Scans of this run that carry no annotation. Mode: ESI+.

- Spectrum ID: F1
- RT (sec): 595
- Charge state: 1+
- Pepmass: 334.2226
	79.0544   3
	81.0701   5
	83.0493   12
	83.0858   10
	88.1122   8
	95.0858   4
	97.0649   10
	97.1013   49
	101.0598   12
	107.0857   7
	109.1012   3
	111.0442   98
	115.0755   69
	125.0962   80
	129.0547   45
	133.1015   2
	143.0704   65
	143.1069   5
	147.0653   11
	149.0600   4
	150.0634   2
	157.1225   95
	161.0810   100
	163.1120   6
	175.1332   3
	247.2057   10
	250.2530   6
	253.1437   8
	267.1594   10
	271.1518   3
	280.2633   17
	285.1718   3
	299.2014   2
	303.1803   21
	317.1982   3
END

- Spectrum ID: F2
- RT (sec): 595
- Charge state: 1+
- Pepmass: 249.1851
	81.0701   9
	93.0700   7
	95.0857   11
	105.0700   7
	107.0857   12
	109.1012   7
	119.0858   12
	121.1013   11
	131.0857   7
	133.1013   15
	135.1168   5
	145.1014   7
	147.0807   7
	147.1172   14
	157.1013   8
	161.0964   11
	161.1328   10
	163.1485   9
	171.1172   12
	173.1322   10
	175.0763   7
	175.1119   14
	175.1482   6
	177.1645   6
	189.0913   14
	189.1275   18
	189.1638   11
	203.1797   13
	207.1378   6
	207.1751   7
	213.1641   26
	217.1231   15
	221.1901   5
	231.1387   8
	231.1746   22
	249.1852   100
END

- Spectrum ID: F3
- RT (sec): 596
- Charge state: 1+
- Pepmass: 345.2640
	81.0701   62
	83.0857   41
	91.0544   30
	93.0701   61
	95.0857   65
	105.0700   41
	107.0858   45
	109.1014   38
	113.0963   36
	119.0858   53
	121.1014   71
	131.0859   39
	133.1014   58
	143.0860   30
	145.1015   41
	147.1173   41
	149.0964   35
	157.1019   43
	159.1171   29
	171.1171   39
	183.1173   35
	197.1331   29
	203.1561   31
	211.1119   29
	219.0988   100
	225.1284   33
	239.1433   34
	253.1593   31
	267.1749   42
	277.2169   61
	285.1491   36
	285.1855   47
	295.1690   28
	313.1436   44
	313.1800   67
	327.1958   38
END

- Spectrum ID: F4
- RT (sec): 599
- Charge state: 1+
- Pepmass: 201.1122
	81.0700   1
	83.0494   22
	85.0286   2
	95.0856   3
	97.0649   14
	101.0598   1
	111.0442   100
	115.0755   48
	123.0806   2
	129.0548   56
	141.0912   3
	143.0704   18
	145.1013   1
	159.1176   1
	161.0810   12
	169.0862   5
	201.1120   42
END

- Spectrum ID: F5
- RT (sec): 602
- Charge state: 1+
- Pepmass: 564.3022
	83.0494   4
	95.0857   1
	97.0650   3
	101.0599   3
	111.0442   24
	115.0755   7
	129.0548   8
	143.0705   10
	161.0812   5
	169.0863   6
	187.0972   1
	201.1124   100
	227.1280   3
	301.1646   1
	387.2020   22
END

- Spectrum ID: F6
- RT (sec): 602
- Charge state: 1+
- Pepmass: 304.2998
	91.0543   41
	212.2375   25
	304.2996   100
END

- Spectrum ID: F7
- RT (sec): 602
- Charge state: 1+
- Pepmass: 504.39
	83.0494   3
	89.0237   1
	99.0807   4
	101.0600   2
	102.0915   2
	103.0393   2
	111.0443   8
	115.0756   2
	127.0756   2
	129.0548   3
	143.0704   1
	155.0705   41
	187.0968   100
	504.3898   53
END

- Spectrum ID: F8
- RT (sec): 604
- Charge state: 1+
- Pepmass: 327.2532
	79.0545   16
	81.0701   32
	83.0857   9
	85.1013   72
	91.0543   8
	93.0700   30
	95.0856   56
	97.0648   10
	97.1012   14
	99.0805   12
	105.0700   11
	107.0856   22
	109.1013   11
	113.0961   100
	119.0856   12
	121.1012   68
	125.0962   9
	131.0856   16
	133.1012   10
	135.1168   10
	139.1118   56
	141.1274   9
	147.1169   24
	149.0962   30
	151.1119   8
	155.1068   23
	161.1326   8
	165.1276   31
	167.1068   16
	183.1381   31
	185.1175   11
	217.1436   20
	259.2056   13
	277.2162   82
	295.2266   22
	309.2422   38
END

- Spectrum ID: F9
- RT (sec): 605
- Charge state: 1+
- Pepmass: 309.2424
	79.0545   10
	81.0702   21
	83.0859   10
	85.1015   14
	91.0543   9
	93.0700   19
	95.0493   10
	95.0857   21
	97.1014   15
	99.0806   13
	105.0701   13
	107.0857   17
	109.1014   14
	113.0963   14
	119.0858   12
	121.1014   16
	125.0963   16
	131.0855   7
	133.1013   16
	135.1171   9
	137.0963   8
	147.1172   11
	149.0963   8
	151.1120   14
	157.1015   7
	161.1328   10
	165.1277   24
	203.1282   8
	221.1174   17
	221.1525   7
	245.1541   28
	253.1437   9
	259.2064   7
	277.1815   8
	277.2162   100
	309.2410   78
END

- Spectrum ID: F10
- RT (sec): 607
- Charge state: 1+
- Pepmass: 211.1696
	79.0546   6
	81.0702   34
	83.0495   4
	83.0858   22
	85.0651   12
	85.1014   14
	91.0543   3
	93.0700   3
	95.0494   9
	95.0857   66
	97.1013   19
	99.0442   4
	99.0806   4
	109.0650   29
	109.1014   63
	111.1171   5
	113.0598   8
	119.0855   4
	123.0806   40
	123.1170   30
	125.0598   3
	127.0755   64
	133.1015   4
	135.1168   3
	137.0964   15
	137.1326   4
	141.0912   17
	151.0755   3
	151.1123   4
	151.1487   4
	155.1067   6
	165.1641   35
	169.1015   8
	170.0964   3
	193.1587   3
	211.1694   100
END

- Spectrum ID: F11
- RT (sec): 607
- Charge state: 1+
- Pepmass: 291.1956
	161.0963   1
	203.1073   1
	231.1388   2
	233.1540   3
	249.1852   100
	259.1696   2
	291.1991   41
END

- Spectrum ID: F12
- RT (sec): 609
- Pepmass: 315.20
	101.0598   100
	105.0336   9
	137.0235   3
	187.1120   12
	215.0705   12
	269.1902   1
	283.0966   5
	315.1976   8
END

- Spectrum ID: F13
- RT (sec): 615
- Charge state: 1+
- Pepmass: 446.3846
	81.0700   1
	85.0650   3
	101.0598   2
	109.0650   6
	111.0443   4
	121.0650   2
	123.0804   1
	129.0549   3
	129.0912   100
	147.0655   1
	163.0760   1
	179.1068   1
	195.1019   1
	201.1121   1
	215.1282   7
	235.1331   3
	429.2492   10
	446.3867   30
END

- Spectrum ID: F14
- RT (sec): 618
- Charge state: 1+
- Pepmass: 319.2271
	81.0702   23
	83.0858   12
	93.0700   21
	95.0857   30
	105.0701   23
	107.0857   31
	109.1013   30
	119.0857   30
	121.1013   22
	123.1170   14
	131.0857   17
	133.1014   30
	135.1171   14
	145.1014   27
	147.1171   22
	149.1328   14
	157.1015   17
	159.1172   23
	161.1328   12
	163.0757   19
	171.1172   13
	173.1328   19
	175.0759   13
	177.0914   15
	185.1327   13
	189.0911   14
	199.1484   19
	217.1226   12
	229.1955   12
	231.2110   20
	245.1538   16
	255.2109   32
	273.2215   39
	287.1644   29
	301.2151   30
	319.2296   100
END

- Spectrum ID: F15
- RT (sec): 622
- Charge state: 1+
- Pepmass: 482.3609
	86.0966   10
	104.1071   100
	125.0000   6
	184.0735   14
	482.3603   19
END

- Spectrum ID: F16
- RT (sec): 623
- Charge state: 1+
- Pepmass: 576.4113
	87.0443   15
	89.0599   100
	93.0702   4
	107.0856   2
	119.0494   2
	119.0858   3
	121.0649   32
	131.0704   6
	133.0861   77
	135.0806   4
	147.0806   15
	149.0961   5
	163.1120   4
	165.0913   25
	167.1069   3
	175.0967   3
	177.1126   24
	191.1069   5
	193.1584   2
	209.1175   9
	211.1328   3
	221.1379   3
	221.1566   6
	233.1903   31
	235.1329   4
	255.1583   2
	259.2063   3
	277.2162   51
	303.2295   2
	321.2427   10
	359.2072   3
	403.2328   2
	447.2592   16
	447.3470   3
	559.3849   25
	576.4080   8
END

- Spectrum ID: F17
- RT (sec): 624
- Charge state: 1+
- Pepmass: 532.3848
	87.0442   10
	89.0598   100
	93.0698   6
	101.0601   3
	111.0441   7
	119.0492   3
	121.0649   45
	129.0548   5
	131.0703   4
	133.0861   79
	135.0807   4
	147.0806   14
	149.0965   5
	163.1124   4
	165.0912   35
	167.1071   3
	177.1125   23
	191.1069   4
	209.1174   16
	211.1324   4
	221.1379   4
	233.1902   32
	235.1318   3
	259.2055   3
	263.1042   3
	264.1069   3
	277.2162   48
	309.0523   3
	310.0571   3
	315.1797   5
	321.2426   12
	359.2068   3
	403.2331   36
	447.3484   3
	515.3586   37
	532.3831   10
END

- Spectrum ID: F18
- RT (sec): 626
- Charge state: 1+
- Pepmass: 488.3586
	81.0701   10
	85.1014   7
	87.0442   10
	89.0599   100
	91.0544   6
	93.0701   11
	95.0856   12
	105.0701   6
	107.0858   8
	109.1015   6
	113.0962   7
	119.0856   7
	121.0649   60
	121.1011   9
	133.0861   73
	135.0803   6
	135.1166   7
	147.0808   16
	147.1172   6
	149.0964   8
	163.1124   5
	165.0913   52
	167.1065   6
	177.1127   25
	209.1170   18
	233.1902   31
	270.3156   11
	271.1553   7
	277.2164   50
	278.2194   10
	310.2456   7
	315.1818   6
	321.2439   6
	359.2072   83
	447.3459   6
	471.3320   42
END

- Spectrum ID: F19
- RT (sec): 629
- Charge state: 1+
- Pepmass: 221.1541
	79.0545   1
	81.0701   1
	91.0543   1
	93.0700   2
	95.0857   5
	105.0700   2
	107.0857   11
	109.1013   4
	119.0857   6
	121.0649   1
	121.1013   3
	123.0806   4
	123.1168   1
	133.1013   3
	135.0806   4
	135.1170   3
	137.0963   5
	137.1323   2
	145.1015   1
	147.0807   6
	147.1169   1
	151.1126   1
	153.0912   31
	157.1013   1
	161.0963   1
	161.1327   3
	163.1122   3
	165.0913   36
	170.1093   3
	175.1483   1
	179.1433   9
	185.1327   5
	188.1199   1
	193.1590   40
	203.1433   13
	221.1540   100
END

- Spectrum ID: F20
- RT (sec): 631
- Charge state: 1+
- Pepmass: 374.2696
	79.0545   9
	81.0701   18
	86.0966   44
	91.0543   12
	93.0700   18
	95.0493   16
	95.0856   25
	97.0648   6
	105.0700   25
	107.0857   22
	109.0651   5
	109.1013   20
	117.0701   5
	119.0857   22
	121.1013   17
	123.1170   10
	125.0836   18
	126.0915   24
	130.0865   5
	131.0857   12
	132.1021   7
	133.1013   16
	135.1169   13
	137.1327   6
	145.1013   26
	147.1169   15
	157.1015   4
	159.1171   18
	173.1327   10
	185.1327   5
	187.1485   10
	201.1274   4
	215.1790   6
	226.1441   100
	243.1744   8
	374.2736   83
END

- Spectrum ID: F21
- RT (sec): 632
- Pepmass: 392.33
	129.0184   12
	157.0134   1
	185.0811   12
	259.1541   3
	392.3317   100
END

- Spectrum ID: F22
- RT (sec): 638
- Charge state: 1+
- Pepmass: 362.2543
	95.0856   1
	109.1013   4
	111.0441   4
	115.0754   2
	120.1020   2
	127.1118   10
	129.0183   1
	129.0547   2
	143.0706   1
	161.0811   1
	185.1537   100
	201.1122   6
	281.1540   1
	321.2256   1
END

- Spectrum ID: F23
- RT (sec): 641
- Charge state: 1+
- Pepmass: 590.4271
	85.1014   19
	87.0443   16
	89.0599   100
	91.0544   3
	93.0701   4
	105.0702   2
	107.0490   2
	119.0495   2
	119.0856   3
	121.0649   28
	131.0706   5
	133.0861   73
	135.0806   7
	147.0807   13
	149.0963   9
	163.1120   7
	165.0913   19
	167.1071   3
	175.0966   3
	177.1126   21
	191.1070   4
	193.1227   3
	209.1174   7
	221.1377   3
	235.1330   2
	247.2059   23
	255.1589   3
	270.3156   4
	273.2222   2
	291.2319   39
	317.2479   2
	335.2583   7
	447.2589   8
	447.3471   4
	573.4005   13
	590.4240   3
END

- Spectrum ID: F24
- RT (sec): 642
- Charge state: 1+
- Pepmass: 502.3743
	85.1013   21
	87.0442   7
	88.0217   2
	89.0598   100
	91.0542   3
	93.0700   6
	107.0703   1
	107.0857   2
	119.0493   2
	119.0858   2
	121.0649   53
	131.0704   2
	133.0860   69
	135.0805   5
	147.0805   13
	149.0963   6
	163.1119   4
	165.0912   40
	167.1068   2
	177.1124   20
	191.1067   3
	191.1428   1
	209.1174   16
	221.1371   1
	227.1279   1
	235.1325   2
	247.2058   24
	253.1436   2
	271.1541   5
	273.2215   2
	291.2317   39
	315.1797   4
	335.2579   5
	359.2068   47
	447.3477   2
	485.3477   25
END

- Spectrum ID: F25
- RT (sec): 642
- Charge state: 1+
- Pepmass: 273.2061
	83.0492   10
	97.0648   9
	101.0597   12
	111.0440   100
	115.0752   63
	129.0545   26
	143.0702   88
	147.0650   3
	161.0808   51
END

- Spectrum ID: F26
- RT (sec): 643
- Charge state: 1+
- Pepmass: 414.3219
	85.1013   22
	87.0441   1
	89.0598   50
	91.0543   2
	93.0699   8
	95.0491   1
	103.0543   1
	119.0492   1
	121.0649   68
	133.0860   25
	135.0804   2
	139.0756   1
	147.0806   6
	149.0962   1
	163.1120   1
	165.0912   45
	177.1124   7
	183.1018   5
	209.1174   12
	227.1277   3
	247.2057   6
	271.1541   100
	291.2317   6
	397.2953   8
	414.3174   2
END

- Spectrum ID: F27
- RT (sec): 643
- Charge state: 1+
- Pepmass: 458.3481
	85.1013   27
	87.0442   5
	89.0598   97
	91.0543   4
	93.0700   10
	103.0545   1
	105.0699   1
	107.0704   1
	107.0855   1
	119.0491   3
	119.0858   2
	121.0649   89
	133.0860   74
	135.0805   4
	139.0751   1
	147.0806   14
	149.0963   6
	163.1120   4
	165.0912   60
	177.1125   12
	191.1066   2
	209.1174   25
	221.1384   2
	227.1279   7
	247.2058   21
	253.1426   1
	271.1543   5
	291.2317   26
	315.1804   100
	335.2582   4
	441.3216   27
	447.3480   3
END

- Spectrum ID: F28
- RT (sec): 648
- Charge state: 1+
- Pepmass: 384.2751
	87.0443   1
	93.0699   1
	105.0700   2
	117.0547   100
	121.0649   8
	121.1013   2
	133.0649   6
	135.0805   3
	149.0600   2
	149.0962   11
	165.0912   4
	177.0911   13
	227.1282   1
	233.1908   2
	255.1228   48
	303.1953   1
	343.2082   3
	352.2368   1
	384.2712   3
END

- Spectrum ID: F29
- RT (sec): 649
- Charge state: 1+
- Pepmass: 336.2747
	85.1014   8
	87.0442   6
	89.0599   29
	103.0391   3
	103.0755   2
	107.0704   7
	117.0547   100
	119.0704   5
	133.0861   4
	147.0654   3
	151.0967   31
	179.0916   29
	295.2142   1
	319.2504   1
END

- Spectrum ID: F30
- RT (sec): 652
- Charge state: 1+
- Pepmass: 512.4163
	83.0857   2
	85.1013   18
	87.0442   4
	89.0598   100
	97.1012   5
	99.1168   2
	107.0704   2
	111.1169   3
	113.1324   1
	117.0910   5
	130.0862   1
	131.0704   1
	133.0860   55
	169.1952   2
	177.1122   17
	213.2213   2
	221.1384   3
	239.1490   2
	257.2475   7
	283.1747   2
	301.2735   4
	327.2012   8
	447.3470   3
	451.3626   1
	495.3893   12
	512.4171   1
END

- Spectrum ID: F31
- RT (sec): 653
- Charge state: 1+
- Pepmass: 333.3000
	81.0702   4
	83.0857   3
	85.1014   57
	89.0599   100
	93.0699   3
	95.0857   6
	97.1014   3
	99.1169   4
	105.0698   3
	107.0704   6
	107.0855   4
	109.1014   5
	111.1171   3
	119.0856   4
	121.1014   4
	123.1169   3
	133.0861   22
	133.1009   5
	135.1169   4
	145.1013   3
	147.1169   5
	149.1326   3
	151.0967   58
	159.1172   5
	161.1323   4
	171.1172   3
	173.1324   4
	175.1481   3
	187.1485   3
	203.0890   2
	213.1643   3
	227.1797   4
	255.2110   3
	273.2211   4
	283.2416   17
	301.2155   6
END

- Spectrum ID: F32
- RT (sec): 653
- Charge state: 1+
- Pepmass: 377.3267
	81.0701   3
	83.0858   3
	85.1014   41
	87.0442   2
	89.0599   100
	93.0701   2
	95.0856   4
	97.1014   3
	99.1168   3
	105.0699   2
	107.0705   8
	107.0857   2
	109.1016   2
	111.1169   3
	113.1321   3
	119.0857   2
	121.1015   2
	123.0804   1
	125.1327   1
	133.0861   50
	147.1175   1
	151.0968   9
	161.0598   2
	173.0961   2
	177.1125   10
	195.1230   51
	249.1856   2
	253.1233   1
	277.1802   5
	317.1904   2
	335.2368   1
	336.2433   2
	345.1886   2
	345.2462   2
	359.2399   3
	377.3257   6
END

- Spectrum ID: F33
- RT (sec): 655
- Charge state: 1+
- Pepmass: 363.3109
	83.0857   1
	85.1014   17
	87.0442   1
	89.0598   100
	97.1013   3
	99.1170   2
	107.0704   6
	111.1168   2
	133.0860   37
	151.0966   5
	177.1124   7
	195.1229   19
	257.2469   1
	322.2279   1
	363.3129   5
END

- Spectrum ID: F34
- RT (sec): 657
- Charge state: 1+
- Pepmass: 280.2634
	79.0544   11
	81.0701   87
	83.0857   53
	91.0543   14
	93.0700   25
	95.0856   100
	97.0649   14
	97.1013   45
	100.0758   17
	105.0699   15
	107.0856   22
	109.1013   71
	111.0805   12
	111.1170   12
	114.0914   21
	119.0858   20
	121.1014   28
	123.1169   35
	125.0962   10
	128.1071   13
	133.1012   29
	135.1169   26
	137.1327   17
	139.1120   8
	147.1169   23
	149.1327   22
	151.1484   16
	161.1327   23
	163.1484   18
	165.1642   17
	175.1483   17
	179.1796   15
	189.1640   14
	245.2266   69
	263.2371   85
	280.2632   72
END

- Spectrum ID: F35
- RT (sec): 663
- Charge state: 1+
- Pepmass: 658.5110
	83.0858   3
	85.1014   15
	87.0442   8
	89.0599   100
	97.1012   4
	99.1169   3
	107.0703   2
	111.1172   3
	113.1325   2
	117.0913   8
	125.1326   1
	127.1482   2
	131.0706   3
	133.0861   64
	161.1174   1
	175.0966   2
	177.1124   21
	183.2112   3
	221.1384   4
	227.2011   8
	227.2374   1
	271.2632   4
	283.1758   2
	315.2903   3
	447.3465   3
	459.2814   5
	641.4830   4
	658.5083   3
END

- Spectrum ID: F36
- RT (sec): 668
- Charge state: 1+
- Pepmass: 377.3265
	81.0701   1
	83.0857   2
	85.1014   15
	89.0599   100
	95.0856   1
	97.1013   3
	99.1171   1
	107.0704   6
	109.1015   1
	111.1170   1
	133.0861   37
	151.0966   6
	177.1124   7
	195.1230   25
	336.2440   4
	359.2405   2
	377.3253   5
END

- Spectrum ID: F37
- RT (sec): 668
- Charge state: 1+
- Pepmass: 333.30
	83.0856   2
	85.1014   17
	89.0599   100
	95.0857   1
	97.1014   2
	99.1169   1
	107.0704   6
	111.1169   1
	133.0861   18
	145.1012   1
	147.1174   1
	151.0967   33
	161.0421   2
	163.0580   1
	175.0579   4
	189.0735   3
	203.0888   2
	217.1047   1
	259.1504   1
	283.2419   3
	301.2150   2
END

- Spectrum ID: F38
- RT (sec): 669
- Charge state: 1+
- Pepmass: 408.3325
	85.1013   8
	87.0442   5
	89.0598   13
	97.1012   1
	103.0390   2
	103.0754   3
	117.0547   100
	133.0859   1
	135.0652   1
	147.1017   2
	161.0810   3
	163.0966   6
	191.0915   1
	223.1179   13
	257.2476   3
	391.3054   2
END

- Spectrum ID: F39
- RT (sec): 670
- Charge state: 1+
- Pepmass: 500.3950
	81.0703   1
	83.0856   2
	85.1014   25
	87.0443   4
	89.0599   83
	91.0544   3
	93.0700   10
	95.0856   2
	97.1009   2
	99.1169   3
	105.0701   2
	107.0854   3
	109.1012   2
	119.0493   3
	119.0857   2
	121.0650   74
	121.1013   2
	133.0861   62
	135.0807   3
	139.0757   2
	147.0807   9
	149.0963   3
	163.1119   4
	165.0913   50
	177.1126   11
	209.1174   26
	227.1275   5
	271.1542   3
	289.2523   13
	315.1805   100
	333.2791   16
	353.2481   3
	439.3224   7
	447.3476   3
	448.3495   1
	483.3692   17
END

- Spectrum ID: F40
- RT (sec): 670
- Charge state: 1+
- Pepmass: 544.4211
	81.0701   1
	83.0857   2
	85.1014   24
	87.0444   8
	89.0599   100
	91.0542   3
	93.0699   7
	95.0855   1
	97.1015   2
	99.1169   2
	107.0855   2
	109.1014   1
	119.0491   1
	121.0649   59
	131.0702   1
	133.0861   80
	135.0803   5
	147.0807   11
	149.0970   5
	163.1113   4
	165.0912   51
	167.1069   2
	177.1126   21
	191.1065   3
	209.1173   22
	235.1331   2
	253.1442   3
	271.1545   6
	289.2526   21
	315.1798   4
	333.2790   35
	359.2069   71
	377.3060   4
	447.3482   4
	527.3135   1
	527.3948   26
END

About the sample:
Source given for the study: environmental samples
Mass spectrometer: Q Exactive
Sample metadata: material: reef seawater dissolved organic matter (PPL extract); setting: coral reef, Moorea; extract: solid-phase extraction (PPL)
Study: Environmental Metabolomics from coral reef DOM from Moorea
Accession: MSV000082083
